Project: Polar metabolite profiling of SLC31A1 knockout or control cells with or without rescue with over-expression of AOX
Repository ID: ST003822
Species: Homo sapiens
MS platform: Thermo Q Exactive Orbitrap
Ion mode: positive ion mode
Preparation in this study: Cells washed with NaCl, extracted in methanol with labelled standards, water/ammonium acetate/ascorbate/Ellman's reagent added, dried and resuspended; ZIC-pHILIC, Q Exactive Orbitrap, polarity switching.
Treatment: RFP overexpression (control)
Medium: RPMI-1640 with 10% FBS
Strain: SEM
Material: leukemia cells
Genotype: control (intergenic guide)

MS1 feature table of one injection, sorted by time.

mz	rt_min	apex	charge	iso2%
249.108	11.71	2.4e5	-	-
185.092	11.71	2.1e5	-	-
321.092	11.71	2.0e5	-	-
147.077	11.71	1.8e5	-	-
258.110	11.71	1.8e5	-	-
164.103	11.71	1.8e5	-	-
245.077	11.71	9.6e4	-	-
142.939	11.71	7.6e4	-	-
186.077	11.71	4.0e4	-	-
333.021	11.71	3.8e4	-	-
143.082	11.71	3.3e4	-	-
214.071	11.71	2.9e4	-	-
129.066	11.71	2.5e4	-	-
486.108	11.74	1.6e5	1	-
532.132	11.74	9.3e4	-	-
721.502	11.74	3.1e4	-	-
397.097	11.74	2.9e4	-	-
200.165	11.74	2.6e4	-	-
384.076	11.77	3.2e5	1	-
312.092	11.77	2.3e5	1	-
506.942	11.77	9.8e4	-	-
302.050	11.77	6.2e4	-	-
97.028	11.77	5.4e4	-	-
491.064	11.77	4.7e4	-	-
280.066	11.77	4.5e4	-	-
523.972	11.77	4.2e4	-	-
498.109	11.77	3.8e4	-	-
333.086	11.77	3.8e4	-	-
445.977	11.77	3.2e4	-	-
334.076	11.77	2.8e4	-	-
466.012	11.79	3.1e5	1	-
152.056	11.79	2.8e5	-	-
356.081	11.79	2.7e5	-	-
502.002	11.79	2.6e5	1	12
484.975	11.79	2.4e5	1	-
547.973	11.79	1.3e5	-	-
389.032	11.79	1.3e5	-	-
993.301	11.79	9.7e4	-	-
507.026	11.79	8.4e4	-	-
621.440	11.79	7.4e4	-	-
830.421	11.79	5.5e4	-	-
522.009	11.79	4.4e4	-	-
823.592	11.79	4.2e4	-	-
887.050	11.79	3.2e4	-	-
546.131	11.79	3.1e4	-	-
237.170	11.79	2.7e4	-	-
370.077	11.82	4.6e4	-	-
195.088	11.82	3.5e4	-	-
506.958	11.82	3.5e4	-	-
988.109	11.82	3.3e4	-	-
710.073	11.84	2.9e5	-	-
299.039	11.84	6.9e4	-	-
830.588	11.84	5.9e4	-	-
828.754	11.84	5.4e4	-	-
310.008	11.84	5.3e4	-	-
621.565	11.84	5.0e4	-	-
205.155	11.84	2.7e4	-	-
188.176	11.87	3.6e5	1	-
827.919	11.87	1.9e5	3	-
993.702	11.87	1.2e5	-	-
370.096	11.87	1.1e5	-	-
315.067	11.87	8.4e4	-	-
256.030	11.87	8.2e4	-	-
337.076	11.87	7.3e4	-	-
621.314	11.87	6.1e4	-	-
823.758	11.87	5.0e4	-	-
621.188	11.87	4.3e4	-	-
301.066	11.87	3.6e4	-	-
421.097	11.87	3.3e4	-	-
399.053	11.87	3.1e4	-	-
243.026	11.87	3.0e4	-	-
115.050	11.87	2.5e4	-	-
317.048	11.89	2.5e5	1	-
262.050	11.89	2.4e5	-	-
297.056	11.89	2.2e5	1	13
993.502	11.89	1.4e5	-	-
710.359	11.89	1.3e5	-	-
455.023	11.89	8.3e4	-	-
830.337	11.89	4.6e4	3	-
830.504	11.89	4.5e4	-	-
567.116	11.89	4.2e4	-	-
304.023	11.89	4.2e4	-	-
175.181	11.89	3.9e4	-	-
191.066	11.89	3.4e4	-	-
176.995	11.89	3.2e4	-	-
153.066	11.89	3.0e4	-	-
236.998	11.89	2.8e4	-	-
133.061	11.89	2.6e4	-	-
207.062	11.89	2.5e4	-	-
126.128	11.89	2.5e4	-	-
709.786	11.92	2.4e5	-	-
993.903	11.92	1.2e5	-	-
828.587	11.92	1.0e5	-	-
215.016	11.92	8.7e4	-	-
710.502	11.92	8.1e4	-	-
994.103	11.92	7.9e4	-	-
521.075	11.92	4.2e4	-	-
274.041	11.92	3.8e4	-	-
152.092	11.92	3.6e4	-	-
363.066	11.92	3.6e4	-	-
828.921	11.92	3.5e4	-	-
398.090	11.92	3.3e4	-	-
514.103	11.92	3.0e4	-	-
149.117	11.92	2.6e4	-	-
828.085	11.94	2.1e5	3	-
709.643	11.94	1.1e5	1	-
585.128	11.94	6.7e4	-	-
243.965	11.94	6.1e4	-	-
993.101	11.94	6.1e4	-	-
830.754	11.94	5.8e4	-	-
345.050	11.94	5.3e4	-	-
994.303	11.94	5.0e4	-	-
482.113	11.94	3.7e4	-	-
636.159	11.94	3.2e4	-	-
429.063	11.94	3.2e4	-	-
646.141	11.94	3.0e4	-	-
193.134	11.94	2.8e4	-	-
204.087	11.94	2.8e4	-	-
710.216	11.97	2.7e5	-	-
250.988	11.97	6.2e4	-	-
827.752	11.97	5.5e4	-	-
405.064	11.97	5.0e4	-	-
515.101	11.97	3.5e4	-	-
500.125	11.97	3.5e4	-	-
823.925	11.97	3.4e4	-	-
227.183	11.97	3.4e4	-	-
322.992	11.97	3.2e4	-	-
284.991	11.97	3.0e4	-	-
445.110	11.97	2.9e4	-	-
373.015	11.97	2.9e4	-	-
357.042	12.00	1.9e5	1	-
455.102	12.00	1.1e5	-	-
398.994	12.00	9.8e4	-	-
352.086	12.00	7.0e4	-	-
516.119	12.00	6.9e4	-	-
266.050	12.00	6.2e4	-	-
618.146	12.00	5.9e4	-	-
341.002	12.00	5.0e4	-	-
602.156	12.00	5.0e4	-	-
607.111	12.00	4.2e4	-	-
172.116	12.00	3.5e4	-	-
709.929	12.02	2.7e5	-	-
488.124	12.02	1.5e5	1	-
606.083	12.02	9.5e4	-	-
163.075	12.02	5.0e4	-	-
621.691	12.02	3.9e4	-	-
271.006	12.02	3.7e4	-	-
256.175	12.02	2.7e4	-	-
292.988	12.05	3.7e4	-	-
493.059	12.05	2.8e4	-	-
95.060	12.05	2.3e4	-	-
406.096	12.07	1.5e5	1	-
269.029	12.07	6.3e4	-	-
427.107	12.07	5.8e4	-	-
830.672	12.07	3.3e4	-	-
156.138	12.07	2.9e4	-	-
460.203	12.07	2.3e4	-	-
100.076	12.07	2.2e4	-	-
320.060	12.10	1.1e5	-	-
523.129	12.10	3.5e4	-	-
397.097	12.10	3.4e4	-	-
380.117	12.10	3.0e4	-	-
387.054	12.10	2.8e4	-	-
399.091	12.12	3.6e5	-	-
405.043	12.12	3.1e5	1	-
382.077	12.12	2.8e5	1	-
483.991	12.12	1.5e5	-	-
404.046	12.12	8.8e4	-	-
381.081	12.12	6.6e4	-	-
445.058	12.12	4.9e4	-	-
383.060	12.12	4.4e4	-	-
342.042	12.12	4.4e4	-	-
475.107	12.12	3.9e4	-	-
311.179	12.12	3.8e4	-	-
129.066	12.12	3.1e4	-	-
536.007	12.12	3.0e4	-	-
427.025	12.15	7.0e4	-	-
505.959	12.15	5.8e4	-	-
365.050	12.15	4.4e4	-	-
421.017	12.15	4.0e4	-	-
347.040	12.15	3.6e4	-	-
473.090	12.15	3.2e4	-	-
393.065	12.15	3.0e4	-	-
188.129	12.15	2.6e4	-	-
127.050	12.15	2.5e4	-	-
463.071	12.17	2.0e5	1	-
306.092	12.17	1.7e5	-	-
485.053	12.17	1.6e5	1	-
328.074	12.17	5.4e4	-	-
467.101	12.17	3.3e4	-	-
468.097	12.20	6.0e4	-	-
508.129	12.20	4.9e4	-	-
600.139	12.20	3.8e4	-	-
554.132	12.20	3.7e4	-	-
287.039	12.20	2.6e4	-	-
351.055	12.20	2.5e4	-	-
571.111	12.20	2.5e4	-	-
537.109	12.20	2.2e4	-	-
423.016	12.22	5.8e4	-	-
578.134	12.22	5.0e4	-	-
501.028	12.22	3.5e4	-	-
386.109	12.22	2.9e4	-	-
167.107	12.22	2.8e4	-	-
560.123	12.25	5.4e4	-	-
138.091	12.25	4.7e4	-	-
387.033	12.25	3.9e4	-	-
559.089	12.25	2.6e4	-	-
601.124	12.28	8.7e4	1	-
321.044	12.28	4.0e4	-	-
367.049	12.28	3.8e4	-	-
189.160	12.30	1.9e5	-	-
258.110	12.30	1.3e5	-	-
462.035	12.30	3.3e4	-	-
612.136	12.30	3.2e4	-	-
503.103	12.30	2.5e4	-	-
115.050	12.30	2.5e4	-	-
231.097	12.33	1.3e5	-	-
249.108	12.33	1.2e5	-	-
397.087	12.33	1.2e5	-	-
128.954	12.33	9.7e4	-	-
396.091	12.33	3.9e4	-	-
429.023	12.33	3.6e4	-	-
255.009	12.33	2.6e4	-	-
635.103	12.33	2.4e4	-	-
450.087	12.35	4.2e4	-	-
519.097	12.35	3.5e4	-	-
402.043	12.35	3.5e4	-	-
327.032	12.35	3.4e4	-	-
473.052	12.35	2.7e4	-	-
166.086	12.35	2.6e4	-	-
517.081	12.35	2.6e4	-	-
577.100	12.35	2.3e4	-	-
140.143	12.35	2.2e4	-	-
424.100	12.38	1.4e5	-	-
433.059	12.38	5.3e4	-	-
595.112	12.38	2.9e4	-	-
191.139	12.38	2.8e4	-	-
541.104	12.38	2.3e4	-	-
491.103	12.40	3.0e4	-	-
172.097	12.40	2.8e4	-	-
177.160	12.40	2.3e4	-	-
453.087	12.43	9.7e4	-	-
475.069	12.43	9.2e4	1	-
498.109	12.43	7.1e4	-	-
423.076	12.43	4.4e4	-	-
511.091	12.43	3.6e4	-	-
732.179	12.43	2.9e4	-	-
589.100	12.43	2.9e4	-	-
533.076	12.43	2.4e4	-	-
409.058	12.46	3.8e4	-	-
212.165	12.46	2.9e4	-	-
116.071	12.48	3.1e5	-	-
369.248	12.48	1.1e5	1	-
115.087	12.48	7.7e4	-	-
341.002	12.48	4.3e4	-	-
70.065	12.48	3.2e4	-	-
427.086	12.51	8.6e4	-	-
451.049	12.51	7.9e4	-	-
463.121	12.51	7.6e4	-	-
473.031	12.51	5.4e4	-	-
462.124	12.51	2.2e4	-	-
339.055	12.53	3.5e5	1	-
445.097	12.53	9.4e4	-	-
384.113	12.53	6.8e4	-	-
411.054	12.53	6.0e4	-	-
149.071	12.53	2.8e4	-	-
406.097	12.56	1.4e5	1	-
408.112	12.56	7.7e4	-	-
377.011	12.56	4.9e4	-	-
434.128	12.56	4.8e4	-	-
549.109	12.56	3.8e4	-	-
450.053	12.56	2.6e4	-	-
468.077	12.56	2.6e4	-	-
258.061	12.56	2.2e4	-	-
428.082	12.58	3.3e5	-	-
380.081	12.58	8.3e4	-	-
345.043	12.58	3.5e4	-	-
461.092	12.58	2.4e4	-	-
308.090	12.58	2.3e4	-	-
363.055	12.61	1.7e5	1	-
385.037	12.61	9.4e4	-	-
377.031	12.61	4.8e4	-	-
405.027	12.61	3.6e4	-	-
401.010	12.61	3.0e4	-	-
451.070	12.61	2.6e4	-	-
486.089	12.61	2.4e4	-	-
551.125	12.64	6.7e4	-	-
531.098	12.64	3.2e4	-	-
540.101	12.64	2.9e4	-	-
598.067	12.66	7.7e4	-	-
503.064	12.66	6.1e4	-	-
591.116	12.66	3.0e4	-	-
530.116	12.66	2.8e4	-	-
408.977	12.66	2.2e4	-	-
386.995	12.69	9.3e4	-	-
394.096	12.69	6.4e4	-	-
405.008	12.69	5.6e4	-	-
396.076	12.69	5.4e4	-	-
470.039	12.69	3.1e4	-	-
603.022	12.69	2.7e4	-	-
313.018	12.69	2.6e4	-	-
535.134	12.69	2.6e4	-	-
474.995	12.69	2.2e4	-	-
331.029	12.71	1.6e5	1	-
539.086	12.71	3.9e4	-	-
398.072	12.71	3.7e4	-	-
387.053	12.71	3.1e4	-	-
128.954	12.74	1.9e5	-	-
393.003	12.74	1.5e5	-	-
249.108	12.74	1.0e5	-	-
231.097	12.74	9.2e4	-	-
203.103	12.74	3.6e4	-	-
278.087	12.74	2.7e4	-	-
348.055	12.76	2.6e4	-	-
169.170	12.76	2.5e4	-	-
212.149	12.76	2.3e4	-	-
161.129	12.79	2.5e5	-	-
144.102	12.79	1.0e5	-	-
347.071	12.79	7.5e4	-	-
535.093	12.79	3.6e4	-	-
593.096	12.79	2.8e4	-	-
276.993	12.79	2.7e4	-	-
95.060	12.79	2.3e4	-	-
534.131	12.81	1.0e5	-	-
416.082	12.81	3.5e4	-	-
539.125	12.84	2.4e4	-	-
520.104	12.87	9.9e4	-	-
501.086	12.87	2.4e4	-	-
621.440	12.87	2.2e4	-	-
552.120	12.89	3.8e4	-	-
547.093	12.89	2.8e4	-	-
528.119	12.89	2.7e4	-	-
479.020	12.89	2.5e4	-	-
499.092	12.89	2.5e4	-	-
172.982	12.94	8.8e4	-	-
533.114	12.94	3.7e4	-	-
190.993	12.94	3.5e4	-	-
276.009	12.94	2.5e4	-	-
174.998	12.94	2.4e4	-	-
339.054	12.97	1.4e5	1	-
988.581	12.97	3.3e4	-	-
356.081	12.99	1.5e5	1	-
368.081	12.99	3.6e4	-	-
399.053	12.99	2.4e4	-	-
443.094	13.02	4.7e4	-	-
573.104	13.02	3.0e4	-	-
295.040	13.02	2.3e4	-	-
309.045	13.05	3.0e4	-	-
425.083	13.05	2.6e4	-	-
988.465	13.07	4.6e4	-	-
457.058	13.07	4.0e4	-	-
678.124	13.07	2.9e4	1	-
505.081	13.07	2.3e4	-	-
391.047	13.10	4.5e4	-	-
373.036	13.10	3.8e4	-	-
828.252	13.10	3.0e4	-	-
386.092	13.10	2.6e4	-	-
234.982	13.12	1.0e5	-	-
988.640	13.12	4.0e4	-	-
988.935	13.12	2.7e4	-	-
338.071	13.15	1.4e5	1	-
359.000	13.15	2.8e4	-	-
343.026	13.20	9.5e4	-	-
255.009	13.20	2.5e4	-	-
303.034	13.20	2.2e4	-	-
406.097	13.28	6.6e4	-	-
347.071	13.28	4.2e4	-	-
584.144	13.28	2.3e4	-	-
183.102	13.28	2.2e4	-	-
461.053	13.30	2.7e4	-	-
344.077	13.30	2.2e4	-	-
366.039	13.33	2.4e5	1	-
425.139	13.33	5.2e4	-	-
240.050	13.33	4.5e4	-	-
166.050	13.33	4.2e4	-	-
660.170	13.33	3.8e4	-	-
557.072	13.33	3.0e4	-	-
348.070	13.33	2.8e4	-	-
222.040	13.33	2.6e4	-	-
156.029	13.33	2.4e4	-	-
276.071	13.36	2.4e5	1	-
194.045	13.36	2.2e5	1	-
212.055	13.36	1.7e5	-	-
286.055	13.36	1.5e5	-	-
258.061	13.36	1.2e5	-	-
380.128	13.36	5.3e4	-	-
362.029	13.36	4.1e4	-	-
654.128	13.36	4.1e4	-	-
176.034	13.36	3.9e4	-	-
422.035	13.36	3.9e4	-	-
407.053	13.36	3.7e4	1	-
687.104	13.36	3.6e4	-	-
158.118	13.36	2.8e4	-	-
400.053	13.36	2.7e4	-	-
681.096	13.36	2.7e4	-	-
441.134	13.36	2.6e4	-	-
73.902	13.36	2.6e4	-	-
150.055	13.36	2.4e4	-	-
138.019	13.36	2.2e4	-	-
385.071	13.38	6.3e4	-	-
